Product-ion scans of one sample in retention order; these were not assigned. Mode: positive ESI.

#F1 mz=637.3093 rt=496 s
# m/z	norm. int.
581.2470	999
525.1850	443
393.0876	429
337.0242	375
582.2476	323
637.3065	270
526.1862	149
147.1156	102
394.0928	89
469.1233	81
583.2502	66
239.0457	61
338.0242	53
635.3741	39

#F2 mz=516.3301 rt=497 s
# m/z	norm. int.
516.3292	999
309.2791	103
310.2844	21
133.0882	6
393.2111	5

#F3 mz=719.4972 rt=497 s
# m/z	norm. int.
719.4966	999

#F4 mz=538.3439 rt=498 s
# m/z	norm. int.
538.3420	999
256.2620	205
311.2943	121
309.2781	103
284.2939	91
282.2827	85
196.8649	70

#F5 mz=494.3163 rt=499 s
# m/z	norm. int.
494.3152	999
309.2792	68
310.2820	17
109.1026	10

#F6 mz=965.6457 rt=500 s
# m/z	norm. int.
965.6461	999
309.2827	24
310.2822	15
877.5957	8
963.6232	8
675.4811	8
177.1105	5
964.0881	5

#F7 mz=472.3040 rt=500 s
# m/z	norm. int.
472.3016	999
309.2808	225
310.2842	59
161.0663	50
132.9853	46
174.0772	30

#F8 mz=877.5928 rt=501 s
# m/z	norm. int.
877.5923	999
309.2791	9
310.2827	7

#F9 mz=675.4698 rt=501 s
# m/z	norm. int.
675.4702	999
672.4384	51
672.9301	20
673.4309	13
284.2646	11

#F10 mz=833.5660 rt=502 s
# m/z	norm. int.
833.5658	999
310.2836	9
309.2801	8

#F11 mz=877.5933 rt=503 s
# m/z	norm. int.
877.5913	999
310.2837	15
789.5311	14
875.5364	10
790.5499	8
309.2771	7
133.0863	6
307.2652	6
784.5027	5

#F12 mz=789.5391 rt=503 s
# m/z	norm. int.
789.5388	999
310.2831	9
309.2787	8

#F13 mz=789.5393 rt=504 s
# m/z	norm. int.
789.5391	999
310.2820	9
309.2785	7

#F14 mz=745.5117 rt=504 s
# m/z	norm. int.
745.5123	999
310.2814	6
309.2791	5

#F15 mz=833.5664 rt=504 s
# m/z	norm. int.
833.5661	999
745.5035	43
746.5221	31
401.3046	21
309.2721	19
831.5438	18
310.2856	14
739.4657	14

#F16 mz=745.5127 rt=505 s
# m/z	norm. int.
745.5123	999

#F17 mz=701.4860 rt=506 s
# m/z	norm. int.
701.4859	999

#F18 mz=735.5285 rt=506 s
# m/z	norm. int.
735.5289	999
309.2804	133
379.3226	70
307.2659	19
380.3263	13
401.3007	12
732.4524	12
733.4565	10
732.4990	10
140.0672	8
227.2032	7
308.2605	7
89.0597	7
99.0447	7

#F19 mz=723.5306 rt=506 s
# m/z	norm. int.
309.2803	999
310.2852	224
133.0848	114
721.4701	69
177.1114	51
311.2891	43
89.0599	39
657.4577	37
307.2639	35
401.3038	34
720.4911	26
297.2019	24
721.9620	22
723.5248	21

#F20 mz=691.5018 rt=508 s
# m/z	norm. int.
691.5021	999
309.2794	24
307.2662	10
688.4775	6

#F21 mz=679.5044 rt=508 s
# m/z	norm. int.
309.2807	999
310.2836	190
677.4249	121
353.2852	92
311.2847	81
299.7758	58
677.9376	57
133.0861	55
676.4410	55
613.4318	46

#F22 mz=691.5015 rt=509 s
# m/z	norm. int.
691.5029	999
307.2592	64
688.4235	36
688.9268	33
689.4205	32
308.2688	28
245.2240	25
689.9523	25
177.1098	24

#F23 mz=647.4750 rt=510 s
# m/z	norm. int.
647.4753	999
645.4636	10
307.2635	7

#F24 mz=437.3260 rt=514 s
# m/z	norm. int.
437.3251	999
435.3100	254

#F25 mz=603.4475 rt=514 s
# m/z	norm. int.
603.4485	999
601.4301	142
601.3701	54
133.0868	38
600.4263	35

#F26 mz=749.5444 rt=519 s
# m/z	norm. int.
749.5448	999
747.5048	24
746.5132	20
140.0672	17
133.0865	16

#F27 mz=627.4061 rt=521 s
# m/z	norm. int.
624.0373	999
627.4026	259
625.0417	132
542.0263	119
623.0364	46
311.2866	43

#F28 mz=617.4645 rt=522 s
# m/z	norm. int.
617.4635	999
540.0101	317
558.0197	103
477.9917	90
393.9721	70
455.9881	51
475.9937	48
413.9787	40
331.9543	33
415.9752	31
351.9624	28
457.9883	18
289.9417	18
290.9294	15

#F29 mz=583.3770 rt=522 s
# m/z	norm. int.
583.3767	999
311.2934	74
558.0200	35
581.2889	29
581.3672	18

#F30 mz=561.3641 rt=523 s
# m/z	norm. int.
561.3633	999
311.2936	92
559.1331	24
133.0836	17
284.8165	12
377.2188	11
80.9482	10

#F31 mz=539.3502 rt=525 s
# m/z	norm. int.
539.3503	999
311.2935	140
256.2655	114
284.2971	49
283.2635	43
282.2831	37
312.2988	28
184.8893	24
237.1146	20

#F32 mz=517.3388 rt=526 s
# m/z	norm. int.
517.3377	999
311.2970	82
312.2968	33

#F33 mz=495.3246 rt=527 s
# m/z	norm. int.
495.3234	999
311.2943	152
312.2993	54
80.9478	29
354.0815	29
140.0663	24

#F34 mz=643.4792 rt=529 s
# m/z	norm. int.
643.4791	999
641.4167	16
641.7435	16
137.0092	12

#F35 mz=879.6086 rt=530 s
# m/z	norm. int.
879.6080	999
311.2916	11
140.0698	9
312.2967	8
877.5912	7

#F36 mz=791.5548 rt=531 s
# m/z	norm. int.
791.5540	999
789.5386	13
312.2988	6
311.2954	6

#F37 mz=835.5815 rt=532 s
# m/z	norm. int.
835.5817	999
833.5729	9
312.2976	9

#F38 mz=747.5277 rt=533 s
# m/z	norm. int.
747.5272	999
311.2954	6

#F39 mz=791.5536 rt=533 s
# m/z	norm. int.
791.5543	999
789.5419	52
307.2621	8
342.7735	7

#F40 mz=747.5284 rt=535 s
# m/z	norm. int.
747.5255	999
745.5142	333
400.7385	15
284.8140	14

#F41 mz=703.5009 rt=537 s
# m/z	norm. int.
703.5026	999
701.4863	232
307.2693	24

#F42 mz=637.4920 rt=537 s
# m/z	norm. int.
635.1511	999
634.1539	716
311.2944	324
284.8177	43
312.3024	41
634.9061	37
283.2646	30
80.9471	27

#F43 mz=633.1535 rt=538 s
# m/z	norm. int.
633.1528	999
357.0688	58
301.0592	35
73.0459	33
355.0701	32
283.0519	30
227.0381	28
223.0631	27
356.0709	24
358.0667	23
299.0588	21
207.0300	21
361.0246	21
631.4083	20

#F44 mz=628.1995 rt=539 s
# m/z	norm. int.
355.0710	999
299.0642	342
223.0632	282
356.0718	279
285.0097	239
266.9990	227
281.0500	222
359.0287	198
371.0972	159
625.0424	141
224.0665	140
357.0665	126
341.0158	115
286.0084	110

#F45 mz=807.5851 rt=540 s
# m/z	norm. int.
807.5832	999
284.8187	16
184.8867	16
307.2664	14
805.5708	13

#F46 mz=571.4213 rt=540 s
# m/z	norm. int.
571.4214	999
284.2952	268
568.5717	187
311.2921	137
312.3334	109
569.5754	92
184.8888	70
285.3057	60
283.2652	50

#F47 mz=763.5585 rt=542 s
# m/z	norm. int.
763.5592	999
284.8146	6
760.6032	5

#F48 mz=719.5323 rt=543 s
# m/z	norm. int.
719.5323	999

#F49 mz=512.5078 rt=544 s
# m/z	norm. int.
256.2638	999
283.2622	698
512.5088	673
284.2667	175
509.3773	134
257.2683	131
284.8132	62
510.3946	60
80.9464	52

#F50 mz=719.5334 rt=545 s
# m/z	norm. int.
719.5350	999
717.5061	32
133.0868	18
307.2663	15

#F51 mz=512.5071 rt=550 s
# m/z	norm. int.
283.2631	999
256.2632	904
512.5056	768
257.2672	183
284.2682	173
311.2923	79
274.2747	72
228.2313	38
275.2777	31
258.2665	28
283.2187	25
71.0845	22
198.1853	21

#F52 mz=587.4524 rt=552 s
# m/z	norm. int.
587.4534	999
558.0225	115
184.8889	38
585.8690	23

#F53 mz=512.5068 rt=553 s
# m/z	norm. int.
256.2638	999
283.2640	913
512.5065	760
257.2675	150
284.2674	129
274.2767	88
311.2928	65
228.2341	50
229.2330	34
275.2795	28
102.0902	27
88.0765	27
230.2472	26
95.0851	20

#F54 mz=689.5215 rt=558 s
# m/z	norm. int.
689.5195	999
686.4538	158
190.9033	82
686.9543	69
227.1997	59
284.8090	54
687.4736	46
184.8880	41
687.2291	38

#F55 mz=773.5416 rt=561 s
# m/z	norm. int.
773.5435	999
284.8164	23
184.8897	10

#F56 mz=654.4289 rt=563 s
# m/z	norm. int.
654.4266	999
227.1986	79
190.9037	45
284.8142	38
285.8119	34
342.7717	29

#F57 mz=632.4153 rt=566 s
# m/z	norm. int.
632.4131	999
227.2009	225
233.1525	54
190.9029	31

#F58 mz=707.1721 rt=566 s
# m/z	norm. int.
707.1719	999
357.0691	39
355.0690	27
358.0726	23
371.1030	21
223.0652	19
356.0661	17
431.0905	16
299.0632	15
140.0663	14
308.2716	14
287.0094	13
430.0825	13
302.0705	13

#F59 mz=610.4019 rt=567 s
# m/z	norm. int.
610.4000	999
227.2001	112
228.2043	31
284.8102	12
283.2635	10
355.0745	10
467.9480	7

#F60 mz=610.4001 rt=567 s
# m/z	norm. int.
610.3994	999
227.2005	107
283.2638	25
228.2028	24
184.8893	19
183.1724	17
162.9093	13
355.0736	13
284.8168	11

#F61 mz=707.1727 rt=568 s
# m/z	norm. int.
707.1711	999
339.3232	70
307.2633	65
281.0529	59
357.0726	51
705.4557	33
588.3812	32
140.0651	31
282.0526	31
341.0172	31

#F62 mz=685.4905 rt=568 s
# m/z	norm. int.
355.0720	999
359.0286	722
299.0616	593
341.0219	579
80.9479	396
284.8174	349
266.9952	346
429.0904	335
225.0382	322
285.0150	312
224.0600	308
356.0777	281
588.8712	281
588.3801	258

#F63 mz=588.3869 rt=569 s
# m/z	norm. int.
588.3859	999
227.2014	83
558.0170	23
228.2029	15
284.8158	7
586.0591	6
95.0857	5
333.1868	5

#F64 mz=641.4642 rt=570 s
# m/z	norm. int.
641.4639	999
284.8143	80
283.2672	63
184.8873	60
227.2004	41

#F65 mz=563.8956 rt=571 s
# m/z	norm. int.
227.1994	999
282.2826	179
561.4002	143
310.3123	118
228.2061	117
284.2949	114

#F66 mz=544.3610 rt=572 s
# m/z	norm. int.
544.3608	999
227.2010	53
541.5411	12
228.2022	11
312.2966	6
283.2654	6
184.8881	6

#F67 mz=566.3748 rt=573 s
# m/z	norm. int.
566.3721	999
282.2799	119
184.8871	117
284.2952	112
283.2637	112
227.2003	108
284.8155	85
312.3244	81
311.2989	78
80.9472	66
310.3132	46

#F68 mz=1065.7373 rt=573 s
# m/z	norm. int.
1065.7352	999
227.2016	32
228.2067	10
140.0713	8
544.8547	7
1062.7800	7
190.9033	6

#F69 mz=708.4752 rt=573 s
# m/z	norm. int.
708.4744	999
559.3478	164
307.2636	138
308.2614	78
559.8536	78
284.8182	67
560.3481	54
140.0682	52

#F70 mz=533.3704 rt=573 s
# m/z	norm. int.
227.2010	999
228.2033	187
531.3554	141
282.2810	127
184.8860	78
299.3059	65
80.9477	53

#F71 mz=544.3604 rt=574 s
# m/z	norm. int.
544.3593	999
541.5416	51
256.2642	38
227.2017	37
283.2693	29
312.2992	26
542.5599	23
448.8102	21

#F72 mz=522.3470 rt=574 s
# m/z	norm. int.
522.3472	999
227.2016	309
228.2009	57
95.0833	34

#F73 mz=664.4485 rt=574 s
# m/z	norm. int.
664.4454	999
495.2686	244
551.3322	192
515.3265	138
607.3879	138
284.8126	108
439.2044	84
515.8192	75
184.8887	73
307.2741	70
162.9048	65
496.2716	60
311.2918	56
359.0306	44

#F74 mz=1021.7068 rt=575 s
# m/z	norm. int.
1021.7076	999
227.2013	27
228.2046	11
1017.7590	5

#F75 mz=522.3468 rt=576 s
# m/z	norm. int.
522.3447	999
190.9013	74
227.1919	52

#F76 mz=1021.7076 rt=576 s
# m/z	norm. int.
1021.7068	999
227.1992	53
284.8130	20
228.1997	13
229.2037	11

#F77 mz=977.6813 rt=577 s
# m/z	norm. int.
977.6813	999
227.2001	24
228.2048	10

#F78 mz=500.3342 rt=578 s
# m/z	norm. int.
500.3331	999
184.8868	143
284.8115	141
332.0934	98

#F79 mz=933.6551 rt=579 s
# m/z	norm. int.
933.6548	999
227.2008	19
228.2041	11

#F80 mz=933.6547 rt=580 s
# m/z	norm. int.
933.6547	999
227.2001	22
228.2017	11

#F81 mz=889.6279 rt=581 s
# m/z	norm. int.
889.6278	999
227.1999	16
228.2034	7

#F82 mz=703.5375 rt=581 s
# m/z	norm. int.
703.5354	999
284.8119	78
355.0656	76
206.8961	52
360.0233	49

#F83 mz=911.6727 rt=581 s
# m/z	norm. int.
227.2007	999
909.6678	292
228.2044	135
911.6684	87
908.6162	68
284.8185	45
907.6107	43

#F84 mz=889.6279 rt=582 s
# m/z	norm. int.
889.6281	999
227.2007	16
228.2037	12

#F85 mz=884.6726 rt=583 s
# m/z	norm. int.
227.2003	999
228.2039	146
884.6702	99
271.2267	21

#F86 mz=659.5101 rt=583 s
# m/z	norm. int.
659.5118	999
495.2703	110
284.8184	55
656.4750	52
551.3349	36
190.9020	34
80.9465	31

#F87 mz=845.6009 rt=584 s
# m/z	norm. int.
845.6012	999
227.2005	11
228.2041	7

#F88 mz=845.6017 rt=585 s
# m/z	norm. int.
845.6013	999
227.2004	10
228.2040	8

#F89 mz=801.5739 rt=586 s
# m/z	norm. int.
801.5746	999
227.2007	8
228.2032	6

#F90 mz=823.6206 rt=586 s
# m/z	norm. int.
227.2007	999
821.6161	295
228.2043	170
820.5598	61
523.3728	52
229.2051	26
823.6135	26
282.8295	22

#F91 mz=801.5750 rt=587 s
# m/z	norm. int.
801.5746	999
227.2008	9
228.2040	5

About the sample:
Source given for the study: Marine Sediment
Mass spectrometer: impact
Sample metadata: material: marine reef sediment; extract: 50% methanol; method: C18 RP-UHPLC, positive mode, Bruker maXis Impact
Title: SEED Sediment Samples Dec 2018
Accession: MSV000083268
